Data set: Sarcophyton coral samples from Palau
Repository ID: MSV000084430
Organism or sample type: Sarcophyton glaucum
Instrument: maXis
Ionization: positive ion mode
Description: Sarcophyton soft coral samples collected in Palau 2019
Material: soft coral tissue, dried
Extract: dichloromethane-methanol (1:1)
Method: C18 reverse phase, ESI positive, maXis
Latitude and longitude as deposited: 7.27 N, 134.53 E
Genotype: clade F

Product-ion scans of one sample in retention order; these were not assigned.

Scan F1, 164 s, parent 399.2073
143.0596 : 5, 145.0750 : 6, 159.0942 : 6, 243.1193 : 5, 303.1459 : 16, 339.1832 : 120
340.1861 : 21, 341.1981 : 7, 399.2071 : 999

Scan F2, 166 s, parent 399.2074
131.0592 : 6, 157.0770 : 8, 159.0941 : 6, 303.1491 : 11, 337.1617 : 7, 339.1832 : 214
340.1861 : 39, 341.1970 : 14, 357.1953 : 6, 399.2072 : 999

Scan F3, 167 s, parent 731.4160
355.1786 : 480, 356.1819 : 100, 357.1942 : 138, 397.1932 : 80, 399.2073 : 999, 400.2114 : 244
401.2207 : 141, 413.1868 : 68, 415.2031 : 391, 416.2070 : 78

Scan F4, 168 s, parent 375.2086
105.0391 : 940, 107.0564 : 698, 119.0568 : 999, 131.0585 : 794, 133.0742 : 753, 143.0597 : 819
145.0760 : 912, 147.0922 : 659, 157.0781 : 896, 211.1300 : 781

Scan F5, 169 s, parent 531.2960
136.0852 : 188, 185.0865 : 169, 234.1320 : 359, 236.1044 : 83, 236.1476 : 227, 431.2418 : 105
513.2851 : 685, 514.2886 : 183, 515.2834 : 219, 531.2953 : 999

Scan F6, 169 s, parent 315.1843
105.0394 : 893, 107.0552 : 855, 119.0569 : 999, 133.0739 : 922, 143.0589 : 642, 145.0767 : 794
147.0910 : 932, 159.0937 : 634, 171.0936 : 748, 197.1118 : 628

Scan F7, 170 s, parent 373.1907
119.0574 : 225, 145.0767 : 213, 147.0916 : 174, 149.0709 : 210, 157.0765 : 322, 159.0935 : 201
169.0783 : 245, 371.1736 : 351, 371.2119 : 196, 373.1890 : 999

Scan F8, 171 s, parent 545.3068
385.1917 : 16, 467.2747 : 26, 468.2708 : 7, 483.2682 : 11, 485.2842 : 357, 486.2863 : 99
487.2921 : 13, 527.2971 : 9, 543.2919 : 24, 545.3064 : 999

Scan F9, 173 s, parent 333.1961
107.0563 : 508, 131.0583 : 641, 133.0738 : 451, 145.0763 : 753, 149.0713 : 657, 157.0776 : 806
159.0923 : 588, 184.0665 : 774, 187.0926 : 448, 199.0923 : 999

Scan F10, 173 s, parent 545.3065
439.1327 : 7, 467.2719 : 24, 468.2840 : 10, 483.2688 : 20, 485.2836 : 337, 486.2860 : 116
487.2936 : 21, 527.2914 : 8, 543.2922 : 27, 545.3066 : 999

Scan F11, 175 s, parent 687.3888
339.1837 : 188, 343.2148 : 57, 353.1611 : 70, 355.1429 : 134, 355.1797 : 513, 356.1830 : 106
357.1947 : 999, 358.1987 : 141, 359.2087 : 62, 371.1776 : 59

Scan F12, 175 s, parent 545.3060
357.1953 : 18, 423.1986 : 26, 467.2752 : 21, 468.2828 : 14, 485.2832 : 284, 486.2905 : 77
489.2474 : 14, 543.2303 : 17, 543.2892 : 78, 545.3061 : 999

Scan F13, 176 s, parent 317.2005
105.0385 : 773, 107.0552 : 770, 119.0571 : 690, 121.0727 : 752, 131.0583 : 962, 133.0746 : 999
143.0608 : 639, 145.0757 : 864, 157.0774 : 969, 183.0966 : 705

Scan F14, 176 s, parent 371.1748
131.0578 : 542, 133.0731 : 403, 157.0742 : 453, 173.0728 : 450, 183.0961 : 420, 211.1293 : 469
296.1266 : 431, 339.1476 : 999, 369.1552 : 455, 369.1944 : 495

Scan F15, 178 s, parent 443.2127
111.0623 : 78, 165.0319 : 999, 166.0350 : 91, 208.0781 : 63, 222.0957 : 59, 262.1165 : 65
277.1414 : 411, 278.1454 : 98, 399.2066 : 135, 443.2126 : 970

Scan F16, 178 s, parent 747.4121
371.1751 : 207, 371.2113 : 593, 372.1792 : 42, 372.2141 : 145, 373.1931 : 36, 385.1899 : 38
387.2067 : 89, 399.2077 : 999, 400.2100 : 250, 401.2169 : 59

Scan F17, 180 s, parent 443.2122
108.0164 : 104, 165.0317 : 999, 166.0343 : 106, 222.0932 : 96, 224.1468 : 109, 277.1419 : 295
346.2651 : 185, 364.2747 : 364, 385.1911 : 342, 443.2113 : 930

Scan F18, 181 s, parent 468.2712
166.0613 : 87, 194.1068 : 101, 234.1297 : 173, 262.1755 : 45, 333.2313 : 53, 404.2707 : 999
405.2751 : 260, 406.2762 : 33, 453.2465 : 34, 468.2707 : 562

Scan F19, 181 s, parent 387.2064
93.0387 : 24, 105.0383 : 22, 171.0953 : 27, 223.1297 : 25, 325.2035 : 45, 327.2170 : 25
369.1932 : 38, 371.2109 : 22, 385.1915 : 218, 387.2071 : 999

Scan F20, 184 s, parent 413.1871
105.0405 : 29, 119.0586 : 44, 309.1689 : 28, 353.1639 : 999, 354.1661 : 167, 355.1755 : 92
371.1737 : 62, 372.1835 : 27, 411.1690 : 26, 413.1874 : 913

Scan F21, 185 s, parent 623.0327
331.9444 : 91, 393.9636 : 186, 413.9706 : 90, 415.9676 : 97, 455.9824 : 150, 475.9896 : 162
477.9846 : 290, 540.0035 : 810, 558.0150 : 283, 623.0318 : 999

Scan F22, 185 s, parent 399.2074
144.0554 : 9, 337.1708 : 7, 339.1832 : 101, 340.1852 : 26, 341.1976 : 15, 357.1985 : 9
397.1917 : 74, 399.2070 : 999

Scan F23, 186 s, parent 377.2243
145.0758 : 122, 157.0768 : 130, 159.0937 : 128, 183.0954 : 205, 197.1125 : 234, 243.1218 : 999
244.1259 : 153, 253.1803 : 258, 281.1763 : 116, 299.1884 : 127

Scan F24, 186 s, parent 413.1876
131.0573 : 17, 309.1712 : 17, 351.1488 : 17, 353.1634 : 999, 354.1662 : 209, 355.1747 : 65
371.1752 : 31, 411.1739 : 17, 411.2061 : 16, 413.1870 : 961

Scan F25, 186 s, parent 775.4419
385.1912 : 46, 386.1952 : 18, 387.2065 : 37, 397.1920 : 279, 398.1952 : 89, 399.2073 : 999
400.2115 : 255, 401.2185 : 76, 413.1873 : 75, 414.1895 : 21

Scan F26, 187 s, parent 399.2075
131.0594 : 9, 144.0544 : 21, 157.0780 : 9, 337.1634 : 14, 339.1826 : 160, 340.1866 : 37
341.1982 : 19, 357.1934 : 11, 397.1916 : 372, 399.2070 : 999

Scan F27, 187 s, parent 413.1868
145.0774 : 32, 335.1542 : 34, 337.1694 : 38, 353.1637 : 848, 354.1669 : 180, 355.1760 : 106
371.1736 : 50, 397.1928 : 40, 411.1705 : 30, 413.1865 : 999

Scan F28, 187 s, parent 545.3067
147.0924 : 5, 467.2639 : 11, 483.2693 : 43, 484.2729 : 21, 485.2840 : 368, 486.2868 : 90
487.2952 : 15, 527.2986 : 6, 543.2901 : 112, 545.3059 : 999

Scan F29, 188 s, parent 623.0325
393.9641 : 142, 413.9733 : 91, 415.9663 : 90, 455.9820 : 132, 475.9896 : 168, 477.9852 : 257
540.0038 : 734, 541.0079 : 92, 558.0150 : 248, 623.0317 : 999

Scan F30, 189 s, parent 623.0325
393.9630 : 139, 413.9698 : 94, 415.9662 : 86, 455.9828 : 132, 475.9902 : 142, 477.9840 : 249
540.0038 : 726, 541.0065 : 84, 558.0153 : 236, 623.0323 : 999

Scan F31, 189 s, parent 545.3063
137.0328 : 15, 467.2763 : 12, 483.2706 : 53, 484.2758 : 15, 485.2836 : 793, 486.2873 : 192
487.2896 : 26, 501.2499 : 32, 543.2928 : 147, 545.3065 : 999

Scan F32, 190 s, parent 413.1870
243.1202 : 81, 335.1512 : 97, 337.1656 : 206, 353.1619 : 718, 354.1680 : 173, 355.1776 : 221
356.1769 : 78, 371.1743 : 113, 397.1948 : 81, 413.1866 : 999

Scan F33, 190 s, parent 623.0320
393.9632 : 161, 413.9689 : 98, 415.9659 : 90, 455.9818 : 129, 475.9893 : 159, 477.9849 : 291
540.0038 : 741, 541.0057 : 97, 558.0155 : 253, 623.0320 : 999

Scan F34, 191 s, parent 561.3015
237.0938 : 131, 316.1162 : 74, 317.1248 : 999, 318.1293 : 198, 399.2076 : 68, 483.2682 : 200
501.2818 : 80, 543.2901 : 314, 544.2952 : 119, 561.3019 : 221

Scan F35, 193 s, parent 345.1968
105.0391 : 368, 133.0741 : 333, 157.0772 : 386, 159.0934 : 505, 169.0783 : 390, 183.0947 : 408
187.0920 : 398, 267.1592 : 357, 285.1707 : 328, 343.2140 : 999

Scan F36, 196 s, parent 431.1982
299.1499 : 49, 327.1813 : 42, 357.1951 : 82, 359.1736 : 97, 371.1737 : 183, 372.1786 : 57
387.2057 : 69, 403.2006 : 92, 413.1873 : 36, 431.1977 : 999

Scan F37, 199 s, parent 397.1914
145.0751 : 148, 169.0780 : 128, 211.1297 : 127, 257.1397 : 235, 275.1497 : 166, 297.1349 : 409
337.1669 : 340, 357.1592 : 593, 358.1613 : 123, 397.1913 : 999

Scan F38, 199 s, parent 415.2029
297.1337 : 538, 298.1364 : 61, 353.1613 : 132, 355.1788 : 560, 356.1810 : 136, 357.1584 : 999
358.1638 : 138, 371.1732 : 62, 413.1869 : 217, 415.2020 : 588

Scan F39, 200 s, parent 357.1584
145.0757 : 46, 157.0773 : 55, 169.0789 : 47, 195.0967 : 65, 197.1128 : 48, 209.1138 : 45
257.1379 : 46, 297.1338 : 999, 298.1373 : 160, 357.1583 : 797

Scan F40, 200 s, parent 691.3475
297.1341 : 204, 298.1376 : 38, 355.1786 : 17, 357.1585 : 999, 358.1619 : 218, 359.1647 : 28

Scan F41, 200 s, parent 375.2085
133.0743 : 592, 143.0593 : 489, 145.0762 : 734, 157.0782 : 759, 169.0783 : 731, 183.0960 : 592
195.0969 : 945, 197.1125 : 584, 251.1653 : 999, 269.1761 : 722

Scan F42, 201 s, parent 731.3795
297.1337 : 180, 355.1794 : 48, 357.1586 : 999, 358.1618 : 228, 359.1631 : 32, 397.1914 : 90
399.2076 : 162, 401.1887 : 57, 401.2222 : 68, 413.1870 : 35

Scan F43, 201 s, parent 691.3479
297.1340 : 230, 298.1374 : 46, 355.1789 : 48, 356.1831 : 12, 357.1583 : 999, 358.1616 : 225
359.1648 : 24, 359.2090 : 25, 385.1924 : 20

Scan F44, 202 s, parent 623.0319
393.9631 : 166, 413.9725 : 106, 415.9670 : 102, 455.9845 : 160, 475.9903 : 126, 477.9862 : 272
540.0048 : 801, 541.0077 : 91, 558.0140 : 255, 623.0320 : 999

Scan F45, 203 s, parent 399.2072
107.0550 : 50, 133.0738 : 47, 337.1661 : 46, 339.1837 : 346, 340.1872 : 46, 341.1982 : 160
357.1581 : 45, 381.1948 : 78, 397.1909 : 160, 399.2072 : 999

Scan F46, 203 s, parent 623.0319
393.9637 : 141, 413.9685 : 100, 415.9668 : 86, 455.9826 : 140, 475.9891 : 151, 477.9853 : 272
540.0037 : 777, 541.0054 : 80, 558.0148 : 202, 623.0314 : 999

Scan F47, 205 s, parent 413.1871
93.0365 : 24, 126.0387 : 39, 309.1709 : 91, 310.1751 : 27, 353.1631 : 720, 354.1664 : 152
355.1781 : 85, 369.1964 : 89, 370.1983 : 22, 413.1867 : 999

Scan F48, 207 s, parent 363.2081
159.0932 : 433, 169.0785 : 880, 183.0958 : 426, 187.0909 : 510, 197.1129 : 441, 211.1297 : 480
239.1633 : 510, 249.1483 : 463, 267.1600 : 861, 285.1721 : 999

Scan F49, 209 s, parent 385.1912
133.0752 : 21, 327.1457 : 14, 341.1994 : 47, 342.2019 : 17, 357.1943 : 40, 367.1782 : 50
368.1811 : 14, 369.1997 : 14, 383.1794 : 24, 385.1914 : 999

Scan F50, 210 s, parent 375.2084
145.0759 : 738, 157.0773 : 823, 181.0791 : 787, 183.0959 : 869, 195.0963 : 938, 197.1129 : 800
243.1230 : 772, 251.1642 : 986, 373.1896 : 914, 375.2062 : 999

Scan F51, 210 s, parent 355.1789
131.0592 : 119, 133.0738 : 96, 143.0590 : 85, 145.0753 : 90, 157.0787 : 131, 169.0786 : 108
195.0961 : 106, 209.1138 : 123, 353.1614 : 80, 355.1790 : 999

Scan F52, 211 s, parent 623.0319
393.9641 : 138, 413.9711 : 84, 415.9664 : 123, 455.9818 : 148, 475.9890 : 155, 477.9865 : 273
540.0042 : 758, 541.0079 : 95, 558.0151 : 246, 623.0323 : 999

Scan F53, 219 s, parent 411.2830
137.0335 : 999, 175.0539 : 389, 177.0693 : 115, 189.0699 : 209, 201.0722 : 149, 215.0885 : 248
229.1042 : 110, 243.1206 : 171, 353.1634 : 413, 411.2856 : 110

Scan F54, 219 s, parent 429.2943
137.0337 : 999, 175.0534 : 225, 177.0690 : 204, 189.0691 : 158, 201.0721 : 109, 203.0858 : 104
215.0882 : 189, 243.1199 : 105, 368.3074 : 204, 427.2029 : 98

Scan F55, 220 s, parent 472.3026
152.0432 : 40, 166.0610 : 33, 249.2025 : 61, 251.1831 : 34, 337.2610 : 93, 392.3063 : 80
408.3017 : 999, 409.3052 : 266, 457.2782 : 43, 472.3027 : 868

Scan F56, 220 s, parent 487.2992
107.0551 : 10, 135.0906 : 15, 137.0341 : 25, 163.0523 : 14, 175.0521 : 9, 191.0496 : 79
413.2228 : 11, 469.2876 : 12, 485.2831 : 166, 487.2996 : 999

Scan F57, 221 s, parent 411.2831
137.0338 : 191, 175.0543 : 74, 189.0714 : 43, 201.0715 : 39, 215.0883 : 41, 243.1219 : 38
309.1712 : 153, 353.1635 : 999, 354.1663 : 138, 369.1959 : 76

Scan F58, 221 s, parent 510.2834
166.0611 : 116, 234.1299 : 226, 236.1222 : 56, 268.1152 : 44, 386.2594 : 422, 387.2632 : 106
446.2828 : 880, 447.2861 : 249, 450.2604 : 145, 510.2832 : 999

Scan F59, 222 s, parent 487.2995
137.0340 : 32, 175.0545 : 16, 191.0497 : 18, 243.1195 : 20, 252.1233 : 20, 385.2289 : 45
413.2234 : 94, 414.2281 : 21, 485.2838 : 380, 487.2988 : 999

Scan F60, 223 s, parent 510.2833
166.0611 : 157, 234.1302 : 237, 236.1222 : 76, 386.2593 : 426, 387.2636 : 134, 446.2830 : 912
447.2865 : 255, 448.2861 : 49, 450.2594 : 136, 510.2834 : 999

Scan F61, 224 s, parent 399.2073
243.1226 : 36, 321.1724 : 12, 337.1677 : 53, 339.1838 : 215, 340.1868 : 42, 341.1948 : 11
353.1993 : 10, 379.1798 : 11, 397.1917 : 123, 399.2072 : 999

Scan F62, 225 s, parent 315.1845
105.0389 : 999, 119.0570 : 815, 131.0587 : 700, 133.0748 : 760, 145.0768 : 892, 147.0923 : 785
157.0773 : 826, 159.0934 : 697, 161.0728 : 643, 171.0950 : 819

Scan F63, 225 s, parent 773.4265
337.1681 : 32, 339.1834 : 15, 395.2122 : 20, 397.1920 : 317, 398.1956 : 85, 399.2073 : 999
400.2108 : 245, 401.2188 : 66, 402.2244 : 11

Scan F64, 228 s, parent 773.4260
319.1563 : 49, 337.1682 : 39, 379.1807 : 79, 380.1842 : 22, 397.1919 : 999, 398.1954 : 252
399.2069 : 341, 400.2103 : 78, 401.2228 : 122, 402.2267 : 23

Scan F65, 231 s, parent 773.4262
319.1559 : 19, 337.1678 : 43, 339.1837 : 13, 379.1805 : 41, 381.1958 : 40, 397.1916 : 515
398.1950 : 134, 399.2072 : 999, 400.2106 : 235, 401.2178 : 65

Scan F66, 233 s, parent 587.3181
197.1128 : 45, 373.1611 : 45, 415.1735 : 74, 457.1861 : 46, 467.2728 : 351, 468.2764 : 111
527.2958 : 910, 528.2998 : 315, 529.3024 : 62, 587.3182 : 999

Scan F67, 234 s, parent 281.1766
143.0593 : 192, 155.0614 : 423, 156.0677 : 158, 167.0626 : 222, 169.0789 : 349, 182.0882 : 345
183.0939 : 201, 195.0967 : 200, 197.1128 : 999, 281.1757 : 171

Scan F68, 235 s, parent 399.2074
145.0753 : 44, 197.1134 : 41, 321.1722 : 242, 322.1758 : 43, 337.1676 : 40, 339.1840 : 177
381.1957 : 409, 382.1994 : 96, 397.1918 : 255, 399.2071 : 999

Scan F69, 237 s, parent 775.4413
321.1720 : 17, 339.1835 : 25, 381.1959 : 42, 397.1914 : 170, 398.1943 : 51, 399.2074 : 999
400.2108 : 253, 401.2191 : 77, 402.2242 : 13, 403.2368 : 11

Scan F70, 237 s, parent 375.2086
105.0396 : 933, 119.0575 : 839, 121.0728 : 893, 133.0742 : 948, 135.0544 : 999, 145.0760 : 962
147.0921 : 887, 157.0776 : 846, 159.0938 : 776, 183.0962 : 754

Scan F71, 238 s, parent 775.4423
339.1827 : 32, 343.2150 : 23, 381.1966 : 48, 397.1915 : 142, 398.1950 : 42, 399.2074 : 999
400.2107 : 259, 401.2209 : 95, 403.2384 : 39, 457.2151 : 45

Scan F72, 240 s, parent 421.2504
105.0401 : 80, 107.0540 : 65, 119.0563 : 66, 131.0574 : 71, 143.0595 : 68, 301.2035 : 230
361.2270 : 999, 362.2306 : 156, 419.2336 : 135, 421.2495 : 483

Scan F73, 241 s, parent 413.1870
107.0547 : 47, 159.0916 : 51, 313.1691 : 69, 346.2639 : 66, 351.1477 : 999, 352.1520 : 210
353.1628 : 123, 355.1810 : 77, 411.1708 : 764, 413.1837 : 245

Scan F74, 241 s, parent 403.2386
119.0571 : 54, 133.0749 : 40, 135.0900 : 44, 147.0921 : 63, 175.1258 : 68, 341.1998 : 74
343.2152 : 706, 344.2183 : 127, 401.2233 : 179, 403.2391 : 999

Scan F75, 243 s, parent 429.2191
109.0717 : 23, 133.0747 : 24, 137.0333 : 113, 175.0531 : 44, 177.0697 : 29, 215.0890 : 31
369.1960 : 205, 370.2006 : 65, 371.2079 : 35, 429.2193 : 999

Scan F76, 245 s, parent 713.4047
337.1677 : 56, 339.1837 : 223, 340.1869 : 46, 379.1805 : 21, 397.1917 : 265, 398.1953 : 65
398.2341 : 36, 399.2076 : 999, 400.2110 : 199, 401.2207 : 64

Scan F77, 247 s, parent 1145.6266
394.1834 : 24, 397.1929 : 999, 397.4557 : 23, 397.7588 : 20, 398.1954 : 601, 399.1982 : 99
581.2943 : 172, 581.7960 : 127, 582.2973 : 57, 582.7993 : 19

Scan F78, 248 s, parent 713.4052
337.1707 : 19, 339.1837 : 999, 340.1867 : 219, 341.1936 : 38, 343.2150 : 26, 357.1961 : 11
397.1920 : 424, 398.1956 : 109, 399.2063 : 89, 400.2110 : 17

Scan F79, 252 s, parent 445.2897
119.0568 : 134, 135.0904 : 151, 137.0334 : 487, 145.0751 : 118, 175.0532 : 178, 383.1759 : 918
383.2097 : 325, 384.1794 : 251, 443.2018 : 576, 443.2341 : 999

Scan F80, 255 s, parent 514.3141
152.0448 : 36, 379.2744 : 57, 390.2910 : 386, 391.2937 : 89, 434.3182 : 50, 450.3144 : 724
451.3174 : 193, 454.2923 : 161, 455.2954 : 51, 514.3143 : 999

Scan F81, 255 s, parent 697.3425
276.1169 : 15, 337.1679 : 20, 339.1830 : 48, 357.1482 : 40, 397.1918 : 175, 398.1943 : 26
535.2868 : 102, 536.2885 : 37, 695.3274 : 19, 697.3419 : 999

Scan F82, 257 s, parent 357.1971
105.0391 : 568, 131.0588 : 587, 133.0752 : 623, 145.0755 : 656, 157.0777 : 979, 169.0790 : 549
181.0793 : 999, 195.0969 : 797, 197.1130 : 781, 209.1138 : 676

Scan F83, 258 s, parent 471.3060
135.0901 : 98, 137.0334 : 594, 175.0531 : 162, 177.0694 : 324, 189.0712 : 129, 201.0718 : 69
215.0887 : 124, 243.1221 : 122, 333.2292 : 71, 469.2883 : 999

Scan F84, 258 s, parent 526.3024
137.0335 : 107, 234.1107 : 35, 243.1179 : 65, 252.1228 : 40, 466.2798 : 34, 469.2892 : 999
470.2932 : 181, 485.2549 : 193, 486.2579 : 58, 503.2661 : 34

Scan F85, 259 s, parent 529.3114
137.0331 : 9, 451.2779 : 10, 467.2693 : 9, 469.2888 : 379, 470.2917 : 114, 471.2934 : 19
485.2538 : 13, 511.3005 : 6, 527.2951 : 27, 529.3115 : 999

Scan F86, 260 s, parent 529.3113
451.2753 : 10, 467.2725 : 13, 469.2883 : 268, 470.2922 : 84, 471.2957 : 12, 511.3012 : 11
527.2960 : 33, 529.3113 : 999

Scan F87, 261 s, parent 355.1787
119.0564 : 158, 133.0739 : 153, 145.0767 : 176, 159.0931 : 137, 169.0786 : 153, 171.0930 : 179
183.0950 : 158, 195.0952 : 154, 293.0403 : 133, 355.1788 : 999

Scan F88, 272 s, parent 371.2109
105.0392 : 13, 145.0749 : 17, 155.0622 : 11, 157.0774 : 14, 169.0793 : 14, 183.0946 : 11
197.1113 : 19, 353.2006 : 11, 369.1949 : 48, 371.2109 : 999

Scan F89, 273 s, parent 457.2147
133.0753 : 47, 159.0934 : 46, 175.0888 : 51, 293.1745 : 50, 337.1675 : 736, 338.1711 : 189
397.1910 : 999, 398.1943 : 306, 399.2041 : 84, 457.2153 : 742

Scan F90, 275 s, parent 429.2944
109.0707 : 143, 137.0328 : 999, 175.0544 : 455, 189.0711 : 137, 201.0722 : 167, 215.0878 : 225
369.1963 : 619, 370.2004 : 175, 427.2013 : 201, 427.2373 : 154

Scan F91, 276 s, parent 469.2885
137.0346 : 20, 145.0746 : 15, 185.0863 : 14, 367.2176 : 51, 395.2105 : 84, 396.2171 : 25
399.2082 : 16, 413.2220 : 26, 467.2724 : 503, 469.2878 : 999

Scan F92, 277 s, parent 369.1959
105.0381 : 24, 107.0546 : 19, 119.0575 : 22, 131.0593 : 14, 133.0736 : 19, 151.0875 : 23
157.0779 : 26, 159.0947 : 18, 199.1286 : 14, 369.1952 : 999

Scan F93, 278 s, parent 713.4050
319.1562 : 83, 337.1684 : 56, 339.1832 : 188, 341.1984 : 181, 342.2009 : 50, 343.2134 : 50
379.1795 : 165, 397.1916 : 999, 398.1952 : 243, 399.2062 : 233

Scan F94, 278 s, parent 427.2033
133.0742 : 34, 137.0345 : 37, 159.0942 : 38, 203.0861 : 34, 211.1293 : 38, 367.1801 : 999
368.1835 : 245, 369.1942 : 274, 370.1991 : 38, 427.2035 : 464

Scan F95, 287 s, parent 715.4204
339.1828 : 78, 341.1989 : 122, 343.2141 : 64, 369.1952 : 83, 397.1915 : 999, 398.1955 : 243
399.2066 : 267, 400.2102 : 58, 401.2230 : 65, 413.2233 : 70

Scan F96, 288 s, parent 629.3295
449.2614 : 299, 450.2645 : 80, 509.2859 : 533, 510.2878 : 197, 567.2916 : 162, 569.3079 : 999
570.3101 : 355, 571.3132 : 75, 627.3137 : 147, 629.3302 : 895

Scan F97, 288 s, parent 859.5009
457.2147 : 20, 467.2723 : 54, 468.2773 : 19, 483.2678 : 20, 511.2883 : 18, 543.2924 : 198
544.2935 : 61, 841.4919 : 17, 857.4785 : 26, 859.5026 : 999

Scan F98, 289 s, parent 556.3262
432.3043 : 425, 433.3076 : 154, 434.3193 : 240, 450.3137 : 147, 492.3264 : 728, 493.3299 : 266
494.2839 : 76, 496.3057 : 110, 554.3073 : 116, 556.3265 : 999

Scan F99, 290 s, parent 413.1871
145.0769 : 9, 157.0779 : 9, 197.1121 : 8, 309.1724 : 26, 335.1515 : 28, 353.1634 : 679
354.1664 : 154, 355.1717 : 21, 371.1743 : 7, 413.1872 : 999

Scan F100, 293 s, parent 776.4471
272.1216 : 210, 347.1805 : 338, 427.2036 : 403, 464.2643 : 344, 464.7668 : 194, 494.2769 : 378
494.7776 : 260, 524.2876 : 999, 524.7886 : 719, 525.2905 : 249

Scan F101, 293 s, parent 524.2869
137.0338 : 31, 233.1034 : 41, 242.1092 : 92, 251.1148 : 35, 272.1219 : 21, 347.1808 : 103
348.1838 : 19, 464.2646 : 19, 467.2732 : 999, 468.2769 : 167

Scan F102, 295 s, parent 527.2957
242.1080 : 9, 347.1787 : 8, 467.2725 : 326, 468.2762 : 95, 469.2787 : 15, 525.2814 : 7
525.3099 : 6, 527.2953 : 999

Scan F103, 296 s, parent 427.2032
133.0740 : 38, 145.0757 : 51, 147.0916 : 48, 211.1292 : 37, 239.1641 : 40, 329.2238 : 38
367.1794 : 999, 368.1830 : 231, 369.1925 : 111, 427.2027 : 644

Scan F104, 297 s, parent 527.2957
467.2727 : 332, 468.2755 : 104, 469.2810 : 17, 525.2796 : 12, 525.3110 : 8, 527.2956 : 999

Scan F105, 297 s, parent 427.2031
121.0727 : 27, 147.0914 : 27, 157.0780 : 29, 203.0855 : 33, 211.1287 : 31, 329.2226 : 46
367.1793 : 999, 368.1828 : 216, 369.1902 : 74, 427.2034 : 599

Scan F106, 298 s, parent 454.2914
121.0340 : 48, 152.0438 : 63, 290.2448 : 37, 319.2506 : 77, 374.2955 : 111, 390.2908 : 999
391.2939 : 264, 392.2980 : 39, 439.2686 : 49, 454.2912 : 665

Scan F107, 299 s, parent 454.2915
121.0352 : 60, 152.0441 : 87, 290.2426 : 50, 319.2516 : 106, 320.2551 : 53, 374.2946 : 120
390.2905 : 999, 391.2942 : 252, 392.3012 : 74, 454.2913 : 610

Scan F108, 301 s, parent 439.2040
145.0756 : 69, 157.0769 : 56, 195.0970 : 49, 319.1554 : 84, 376.3116 : 77, 377.2008 : 57
379.1801 : 999, 380.1845 : 252, 381.1886 : 50, 439.2041 : 569

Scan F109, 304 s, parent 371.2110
84.9944 : 23, 145.0754 : 15, 159.0927 : 12, 203.0497 : 26, 253.1798 : 16, 277.1283 : 16
313.2073 : 21, 355.1795 : 16, 369.1955 : 131, 371.2114 : 999

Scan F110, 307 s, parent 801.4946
327.2182 : 20, 379.1805 : 27, 385.2275 : 18, 415.3465 : 27, 439.2052 : 24, 485.2846 : 177
486.2870 : 53, 783.4806 : 18, 799.4766 : 73, 801.4946 : 999

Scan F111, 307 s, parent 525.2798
465.2571 : 63, 466.2616 : 16, 467.2727 : 999, 468.2760 : 202, 469.2791 : 18, 525.2802 : 168

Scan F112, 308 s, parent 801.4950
115.0576 : 10, 330.2896 : 13, 339.1835 : 14, 397.3363 : 13, 415.3477 : 30, 439.2047 : 12
485.2841 : 192, 486.2881 : 55, 799.4786 : 30, 801.4946 : 999

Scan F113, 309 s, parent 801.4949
339.1834 : 16, 397.3366 : 9, 415.3473 : 17, 439.2054 : 10, 441.2184 : 14, 485.2845 : 215
486.2879 : 66, 487.2906 : 12, 799.4813 : 26, 801.4953 : 999

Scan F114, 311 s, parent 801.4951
399.2076 : 22, 439.2039 : 18, 441.2203 : 22, 467.2756 : 17, 485.2845 : 288, 486.2890 : 87
487.2900 : 18, 783.4827 : 22, 799.4802 : 69, 801.4948 : 999

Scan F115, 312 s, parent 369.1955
105.0392 : 8, 133.0731 : 12, 145.0773 : 15, 157.0768 : 11, 159.0920 : 18, 171.0944 : 12
217.0829 : 13, 313.2060 : 10, 367.1800 : 9, 369.1960 : 999

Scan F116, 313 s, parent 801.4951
399.2071 : 33, 439.2051 : 32, 467.2723 : 41, 468.2794 : 37, 485.2842 : 392, 486.2881 : 129
487.2921 : 22, 783.4842 : 36, 799.4800 : 56, 801.4951 : 999

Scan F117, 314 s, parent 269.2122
119.0572 : 543, 143.0596 : 516, 157.0777 : 971, 159.0933 : 634, 171.0942 : 984, 173.1100 : 581
185.1112 : 703, 199.1286 : 811, 213.1449 : 877, 269.2124 : 999

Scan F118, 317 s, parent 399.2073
93.0363 : 6, 133.0746 : 5, 145.0771 : 6, 147.0940 : 8, 149.1065 : 5, 339.1855 : 33
340.1860 : 7, 341.1982 : 8, 397.1909 : 9, 399.2073 : 999
